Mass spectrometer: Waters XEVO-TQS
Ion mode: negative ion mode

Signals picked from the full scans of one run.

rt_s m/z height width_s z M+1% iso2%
725 178.422 4.2e6 32 - - -
725 151.981 2.9e6 29 - - -
725 136.808 1.9e6 34 - - -
725 284.566 1.9e6 29 - - -
730 450.942 3.7e6 24 - - -
730 255.886 3.6e6 18 - - -
730 477.699 3.2e6 66 - - -
730 632.540 2.1e6 37 - - -
730 477.635 1.8e6 76 - - -
730 267.218 1.8e6 190 - - -
735 88.662 2.4e6 13 - - -
735 240.842 2.3e6 34 - - -
738 216.578 7.4e6 105 - - -
738 284.374 2.2e6 32 - - -
738 201.086 2.0e6 24 - - -
738 293.017 2.0e6 24 - - -
738 240.906 1.9e6 26 - - -
738 135.143 1.9e6 21 - - -
740 256.398 2.3e6 47 - - -
743 478.531 4.4e6 29 - - -
746 88.918 2.4e6 16 - - -
748 201.022 2.2e6 55 - - -
748 256.462 2.1e6 21 - - -
751 171.700 1.8e6 32 - - -
754 117.089 2.6e6 21 - - -
754 284.118 2.1e6 24 - - -
754 135.975 1.9e6 29 - - -
754 284.502 1.8e6 29 - - -
754 284.438 1.8e6 29 - - -
756 141.353 2.0e6 18 - - -
756 136.680 1.8e6 32 - - -
759 168.947 1.9e6 53 - - -
761 216.771 1.1e7 119 - - -
761 217.411 3.2e6 42 - - -
761 264.721 1.8e6 53 - - -
764 265.233 2.3e6 16 - - -
764 499.079 2.2e6 32 - - -
767 216.963 1.3e7 116 - - -
767 284.310 2.1e6 40 - - -
767 146.923 2.0e6 100 - - -
767 136.104 1.9e6 47 - - -
767 200.894 1.9e6 37 - - -
767 152.109 1.8e6 53 - - -
769 216.642 7.5e6 140 - - -
769 266.961 2.1e6 24 - - -
772 216.450 4.4e6 92 - - -
772 92.823 2.3e6 40 - - -
772 93.080 2.2e6 40 - - -
772 135.015 1.9e6 87 - - -
772 576.276 1.9e6 26 - - -
777 267.089 2.2e6 18 - - -
777 283.990 2.1e6 111 - - -
777 479.491 2.1e6 97 - - -
780 137.000 2.4e6 95 - - -
780 170.932 2.1e6 26 - - -
780 266.641 2.0e6 24 - - -
780 241.098 1.9e6 155 - - -
783 156.911 2.1e6 37 - - -
783 265.041 2.0e6 29 - - -
783 172.212 1.8e6 76 - - -
785 134.887 2.0e6 29 - - -
785 201.150 1.9e6 40 - - -
788 265.105 1.9e6 13 - - -
788 152.301 1.8e6 32 - - -
790 138.024 2.6e6 16 - - -
793 217.347 4.3e6 90 - - -
793 140.457 2.0e6 66 - - -
796 169.011 2.0e6 58 - - -
798 141.353 2.5e6 24 - - -
798 479.427 1.9e6 79 - - -
798 478.915 1.8e6 61 - - -
801 156.719 2.0e6 29 - - -
801 123.939 2.0e6 55 - - -
804 178.422 4.2e6 100 - - -
804 498.375 2.2e6 37 - - -
809 123.811 2.1e6 29 - - -
809 156.847 1.9e6 124 - - -
812 266.705 2.8e6 11 - - -
812 146.667 2.0e6 74 - - -
814 93.272 2.3e6 47 - - -
819 165.042 2.4e6 24 - - -
822 478.659 3.5e6 13 - - -
822 201.214 2.6e6 61 - - -
822 117.025 2.5e6 66 - - -
825 172.148 2.0e6 76 - - -
825 168.499 2.0e6 24 - - -
825 264.977 1.9e6 40 - - -
825 451.710 1.8e6 21 - - -
827 89.174 2.2e6 37 - - -
827 266.897 2.2e6 40 - - -
827 298.970 1.9e6 29 - - -
827 137.000 1.8e6 32 - - -
827 451.646 1.8e6 55 - - -
830 146.987 2.3e6 29 - - -
830 124.003 2.0e6 53 - - -
833 159.024 1.9e6 21 - - -
835 171.060 1.8e6 42 - - -
838 451.454 3.1e6 42 - - -
838 200.894 2.1e6 26 - - -
838 298.906 2.0e6 55 - - -
841 171.444 2.0e6 11 - - -
843 158.960 2.0e6 32 - - -
843 174.837 1.9e6 32 - - -
846 172.980 2.9e6 13 - - -
848 151.853 2.4e6 18 - - -
848 479.299 2.1e6 37 - - -
851 115.232 2.0e6 21 - - -
851 478.979 1.8e6 29 - - -
851 114.592 1.8e6 58 - - -
854 172.532 1.8e6 105 - - -
856 116.961 2.7e6 55 - - -
859 123.811 2.5e6 42 - - -
859 88.854 2.3e6 18 - - -
862 479.171 1.9e6 40 - - -
864 165.298 1.9e6 53 - - -
867 146.667 2.0e6 53 - - -
870 152.237 2.3e6 97 - - -
872 92.759 2.3e6 21 - - -
872 266.641 1.8e6 69 - - -
877 264.657 2.1e6 42 - - -
